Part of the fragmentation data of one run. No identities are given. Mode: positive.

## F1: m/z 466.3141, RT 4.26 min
mz <- c(147.113, 161.128, 163.109, 173.024, 181.104, 199.148, 219.180, 237.168, 319.245, 337.251, 338.253, 355.269, 371.262, 386.040, 387.034, 412.277, 428.263, 430.294, 431.299, 432.301, 448.313, 466.311)
RelativeIntensity <- c(121, 195, 73, 101, 107, 162, 75, 83, 90, 152, 88, 101, 86, 116, 121, 314, 83, 999, 298, 92, 209, 158)

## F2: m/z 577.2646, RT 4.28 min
mz <- c(89.059, 124.081, 133.084, 146.091, 263.178, 280.180, 281.189, 283.164, 305.191, 323.199, 324.207, 341.210, 342.218, 399.211, 401.235, 402.237, 403.234, 454.297, 476.273, 574.243, 575.240, 577.266)
RelativeIntensity <- c(124, 43, 146, 43, 48, 179, 130, 45, 46, 84, 77, 192, 41, 56, 999, 287, 41, 58, 49, 65, 53, 219)

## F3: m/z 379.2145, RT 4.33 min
mz <- c(98.102, 159.038, 169.098, 184.074, 197.081, 198.086, 202.952, 215.123, 225.155, 227.203, 230.027, 239.100, 246.926, 255.108, 263.135, 316.948, 321.166, 323.159, 337.186, 349.729, 363.222, 377.260)
RelativeIntensity <- c(73, 70, 70, 61, 999, 266, 79, 61, 70, 76, 86, 64, 98, 64, 61, 89, 73, 104, 64, 76, 116, 134)

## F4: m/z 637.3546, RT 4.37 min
mz <- c(89.059, 129.099, 133.089, 144.079, 167.049, 177.109, 188.107, 257.931, 337.237, 386.310, 449.730, 449.813, 461.324, 462.327, 474.806, 479.339, 503.345, 546.328, 584.711, 634.320, 635.387, 637.360)
RelativeIntensity <- c(52, 53, 63, 42, 38, 60, 40, 40, 32, 63, 42, 52, 999, 233, 33, 52, 41, 49, 39, 52, 43, 819)

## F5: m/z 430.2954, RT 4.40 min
mz <- c(76.041, 119.086, 129.072, 158.077, 161.131, 173.136, 179.199, 201.162, 209.132, 213.164, 225.163, 227.191, 228.191, 235.132, 241.193, 243.180, 310.255, 319.243, 337.255, 412.281, 413.292, 430.299)
RelativeIntensity <- c(124, 98, 96, 277, 102, 88, 104, 175, 92, 232, 199, 98, 155, 189, 83, 98, 81, 138, 268, 627, 385, 999)

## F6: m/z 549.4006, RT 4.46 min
mz <- c(89.059, 124.081, 133.084, 144.075, 158.099, 166.064, 175.121, 177.110, 201.164, 210.120, 221.136, 321.263, 337.198, 339.269, 358.278, 513.765, 529.220, 531.399, 532.397, 538.284, 547.282, 549.401)
RelativeIntensity <- c(22, 29, 28, 19, 19, 21, 74, 48, 28, 20, 44, 23, 18, 27, 18, 18, 27, 21, 47, 18, 30, 999)

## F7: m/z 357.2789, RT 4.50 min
mz <- c(81.070, 117.067, 133.103, 145.102, 147.117, 155.138, 161.136, 163.148, 175.146, 181.123, 186.137, 189.163, 199.146, 201.165, 215.181, 231.138, 247.167, 339.237, 341.250, 355.237, 355.268, 357.281)
RelativeIntensity <- c(61, 113, 92, 78, 104, 61, 49, 49, 129, 54, 52, 52, 58, 76, 82, 65, 89, 68, 214, 66, 177, 999)

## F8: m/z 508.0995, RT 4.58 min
mz <- c(116.049, 133.084, 140.015, 144.044, 145.047, 165.027, 165.081, 184.052, 191.182, 216.985, 217.189, 232.125, 339.174, 365.055, 366.065, 385.182, 429.214, 430.871, 505.246, 505.334, 506.343)
RelativeIntensity <- c(34, 32, 87, 999, 97, 42, 33, 35, 38, 41, 35, 34, 35, 105, 77, 33, 52, 30, 39, 897, 214)

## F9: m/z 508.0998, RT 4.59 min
mz <- c(102.043, 116.047, 123.015, 124.090, 140.014, 144.045, 144.072, 145.049, 152.052, 177.110, 200.098, 221.145, 307.135, 365.059, 367.072, 395.224, 413.237, 501.166, 505.273, 505.334, 506.216, 506.341)
RelativeIntensity <- c(31, 30, 34, 37, 31, 999, 37, 263, 36, 42, 33, 52, 30, 184, 54, 49, 30, 33, 36, 762, 39, 224)

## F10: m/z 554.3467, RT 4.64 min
mz <- c(89.061, 136.075, 161.111, 165.055, 177.111, 182.081, 295.194, 319.244, 337.253, 395.232, 413.241, 414.246, 493.188, 511.214, 512.217, 518.326, 519.330, 529.213, 530.215, 531.223, 536.339, 537.360)
RelativeIntensity <- c(226, 104, 104, 106, 191, 187, 102, 125, 212, 120, 270, 120, 369, 185, 120, 515, 256, 999, 159, 173, 228, 120)

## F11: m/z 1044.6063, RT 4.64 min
mz <- c(136.076, 182.056, 182.079, 213.165, 225.164, 264.122, 319.236, 337.251, 338.257, 357.280, 440.226, 518.331, 519.330, 536.334, 537.332, 554.346, 555.354, 572.355, 573.362, 574.369, 652.330, 904.656)
RelativeIntensity <- c(97, 69, 222, 130, 108, 110, 91, 428, 116, 80, 97, 742, 323, 241, 116, 324, 136, 999, 374, 78, 72, 67)

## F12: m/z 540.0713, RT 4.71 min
mz <- c(111.118, 144.044, 145.047, 229.032, 255.033, 340.229, 355.034, 374.146, 397.026, 397.131, 398.037, 398.069, 403.318, 431.219, 443.887, 458.686, 459.343, 460.423, 462.319, 487.204, 498.944, 538.326)
RelativeIntensity <- c(72, 999, 96, 72, 74, 69, 74, 65, 349, 100, 65, 69, 98, 65, 69, 67, 110, 74, 67, 91, 67, 146)

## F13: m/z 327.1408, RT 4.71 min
mz <- c(82.875, 101.055, 107.085, 109.002, 182.108, 183.114, 194.090, 205.004, 211.060, 215.181, 224.179, 240.013, 253.067, 273.091, 279.204, 306.156, 307.665, 316.070, 316.111, 323.186, 325.116, 327.143)
RelativeIntensity <- c(94, 49, 47, 52, 47, 72, 62, 52, 74, 47, 57, 62, 57, 57, 49, 64, 76, 91, 76, 96, 136, 999)

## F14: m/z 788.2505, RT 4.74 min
mz <- c(147.125, 178.107, 211.181, 251.053, 264.082, 278.073, 284.099, 291.065, 321.155, 359.990, 384.268, 391.075, 447.294, 466.203, 467.166, 467.204, 483.411, 588.269, 660.058, 666.380, 754.331, 786.321)
RelativeIntensity <- c(84, 99, 96, 96, 87, 78, 74, 81, 78, 102, 90, 74, 102, 999, 99, 273, 93, 81, 81, 87, 87, 90)

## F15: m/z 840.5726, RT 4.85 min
mz <- c(355.265, 356.268, 357.272, 373.274, 431.277, 432.281, 433.282, 449.290, 840.569)
RelativeIntensity <- c(39, 44, 32, 31, 999, 267, 33, 54, 157)

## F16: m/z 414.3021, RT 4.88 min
mz <- c(85.064, 91.052, 119.084, 133.102, 135.117, 158.080, 161.133, 175.148, 176.149, 201.169, 213.160, 215.178, 220.897, 229.159, 250.136, 252.176, 257.176, 267.167, 322.267, 339.273, 386.160, 414.302)
RelativeIntensity <- c(150, 70, 102, 106, 90, 168, 171, 68, 72, 185, 94, 152, 76, 110, 82, 72, 84, 70, 152, 108, 96, 999)

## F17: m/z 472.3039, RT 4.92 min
mz <- c(117.089, 133.101, 137.058, 145.101, 147.119, 151.111, 156.914, 283.235, 291.140, 309.373, 329.226, 337.256, 366.746, 381.312, 399.321, 410.125, 410.666, 417.339, 431.276, 439.215, 455.355, 472.302)
RelativeIntensity <- c(68, 68, 80, 88, 62, 100, 66, 106, 64, 78, 66, 86, 70, 114, 62, 68, 60, 116, 80, 66, 70, 999)

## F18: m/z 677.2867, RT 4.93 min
mz <- c(89.062, 102.067, 124.082, 127.041, 166.093, 229.173, 250.100, 251.814, 276.120, 292.145, 318.134, 396.196, 397.197, 422.176, 453.227, 501.363, 515.230, 516.242, 559.260, 584.243, 622.025, 677.285)
RelativeIntensity <- c(205, 173, 154, 98, 117, 109, 181, 106, 141, 106, 104, 949, 306, 114, 104, 106, 590, 135, 133, 181, 117, 999)

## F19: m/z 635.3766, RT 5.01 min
mz <- c(127.075, 141.016, 148.002, 227.079, 227.174, 256.971, 277.103, 327.222, 341.161, 363.024, 383.336, 435.296, 446.340, 459.254, 459.347, 460.348, 503.306, 536.527, 616.995, 617.451, 633.362, 635.379)
RelativeIntensity <- c(73, 76, 71, 68, 90, 71, 92, 87, 73, 68, 84, 71, 79, 90, 730, 377, 81, 90, 73, 81, 111, 999)

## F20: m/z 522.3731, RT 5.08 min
mz <- c(132.102, 143.086, 159.114, 161.131, 196.126, 213.168, 214.145, 227.143, 255.173, 319.238, 337.255, 344.002, 380.802, 410.153, 468.346, 469.350, 470.351, 486.355, 487.361, 504.370, 505.365, 522.380)
RelativeIntensity <- c(336, 118, 124, 122, 83, 111, 126, 120, 80, 101, 654, 99, 85, 95, 999, 491, 132, 495, 157, 475, 114, 208)

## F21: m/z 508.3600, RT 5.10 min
mz <- c(97.100, 157.101, 173.131, 180.147, 185.131, 199.148, 209.121, 211.149, 213.171, 239.180, 253.197, 362.288, 379.302, 380.307, 454.333, 455.338, 456.343, 472.342, 473.345, 474.355, 490.352, 508.363)
RelativeIntensity <- c(67, 80, 62, 71, 76, 134, 51, 54, 78, 64, 115, 60, 171, 111, 999, 236, 114, 557, 155, 99, 249, 104)

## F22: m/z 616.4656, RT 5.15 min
mz <- c(227.927, 229.920, 243.941, 245.937, 246.922, 247.932, 267.939, 269.939, 287.946, 289.944, 290.926, 291.936, 331.959, 349.962, 393.973, 413.975, 455.985, 475.996, 477.985, 540.004, 558.013, 616.466)
RelativeIntensity <- c(537, 422, 639, 893, 811, 999, 385, 626, 528, 569, 401, 377, 479, 418, 950, 356, 737, 561, 413, 590, 585, 917)

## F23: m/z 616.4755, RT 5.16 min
mz <- c(229.923, 243.944, 245.936, 246.918, 247.934, 248.917, 265.949, 267.943, 274.932, 286.931, 287.951, 289.947, 311.946, 329.958, 331.955, 373.962, 393.976, 413.979, 455.993, 475.991, 540.002, 616.467)
RelativeIntensity <- c(343, 364, 999, 364, 864, 544, 392, 569, 527, 350, 361, 361, 364, 489, 534, 347, 628, 444, 635, 555, 871, 444)

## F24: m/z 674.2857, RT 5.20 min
mz <- c(81.069, 158.041, 276.111, 320.146, 346.121, 362.118, 362.188, 379.218, 388.167, 405.192, 406.200, 446.736, 447.205, 448.234, 556.253, 562.629, 563.225, 581.228, 582.234, 583.234, 596.977, 632.181)
RelativeIntensity <- c(32, 36, 40, 184, 123, 34, 76, 44, 82, 107, 40, 33, 69, 43, 77, 39, 32, 999, 323, 86, 49, 38)

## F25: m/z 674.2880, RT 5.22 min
mz <- c(133.089, 258.103, 264.082, 302.134, 306.129, 320.147, 321.152, 346.125, 347.129, 362.190, 379.233, 388.163, 389.186, 405.193, 436.140, 447.209, 555.250, 556.263, 558.255, 581.229, 582.238, 583.237)
RelativeIntensity <- c(57, 85, 77, 65, 72, 156, 71, 85, 68, 68, 57, 76, 74, 143, 66, 162, 107, 61, 68, 999, 377, 211)

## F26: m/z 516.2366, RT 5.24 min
mz <- c(237.095, 238.103, 239.108, 250.103, 251.105, 264.080, 276.120, 278.129, 292.143, 306.129, 320.148, 337.147, 338.158, 339.159, 346.124, 364.136, 380.203, 381.206, 382.200, 406.180, 407.185, 516.237)
RelativeIntensity <- c(129, 225, 92, 127, 55, 43, 68, 74, 66, 127, 211, 87, 635, 154, 54, 43, 999, 311, 42, 387, 160, 336)

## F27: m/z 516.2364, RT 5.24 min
mz <- c(237.094, 238.102, 239.107, 250.103, 262.255, 264.076, 276.118, 306.122, 307.134, 320.148, 337.149, 338.155, 339.162, 340.161, 349.150, 380.202, 381.204, 382.208, 406.185, 407.185, 513.219, 516.238)
RelativeIntensity <- c(150, 222, 42, 144, 31, 51, 96, 55, 32, 161, 36, 459, 78, 35, 32, 999, 247, 46, 374, 122, 32, 453)

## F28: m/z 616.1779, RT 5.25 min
mz <- c(206.972, 212.914, 245.941, 246.916, 247.933, 254.928, 265.947, 267.945, 269.937, 272.933, 285.952, 290.919, 309.954, 310.929, 330.943, 393.967, 413.977, 483.132, 498.151, 540.009, 557.168, 616.180)
RelativeIntensity <- c(242, 329, 616, 242, 410, 233, 310, 689, 269, 251, 379, 552, 447, 219, 242, 319, 379, 237, 634, 753, 370, 999)

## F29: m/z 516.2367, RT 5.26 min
mz <- c(101.059, 237.094, 238.103, 250.102, 264.118, 265.085, 276.116, 278.132, 296.051, 306.130, 320.144, 321.144, 338.155, 339.158, 378.177, 380.122, 380.202, 381.208, 406.184, 407.190, 499.288, 516.241)
RelativeIntensity <- c(69, 55, 220, 71, 68, 89, 88, 89, 56, 143, 103, 63, 529, 64, 64, 67, 999, 233, 393, 169, 56, 307)

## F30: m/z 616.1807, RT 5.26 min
mz <- c(212.916, 227.928, 228.907, 243.944, 245.935, 247.929, 267.940, 289.943, 331.950, 349.967, 373.969, 393.973, 415.962, 455.980, 475.990, 477.989, 498.146, 499.156, 540.004, 557.163, 558.167, 616.180)
RelativeIntensity <- c(254, 259, 194, 374, 224, 186, 279, 197, 237, 243, 194, 240, 235, 229, 175, 232, 500, 199, 295, 527, 407, 999)

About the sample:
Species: Homo sapiens
Mass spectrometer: maXis
Study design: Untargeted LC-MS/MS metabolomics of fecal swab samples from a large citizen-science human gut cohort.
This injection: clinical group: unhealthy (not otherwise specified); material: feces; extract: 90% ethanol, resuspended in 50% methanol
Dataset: AmericanGut3K dataset
Repository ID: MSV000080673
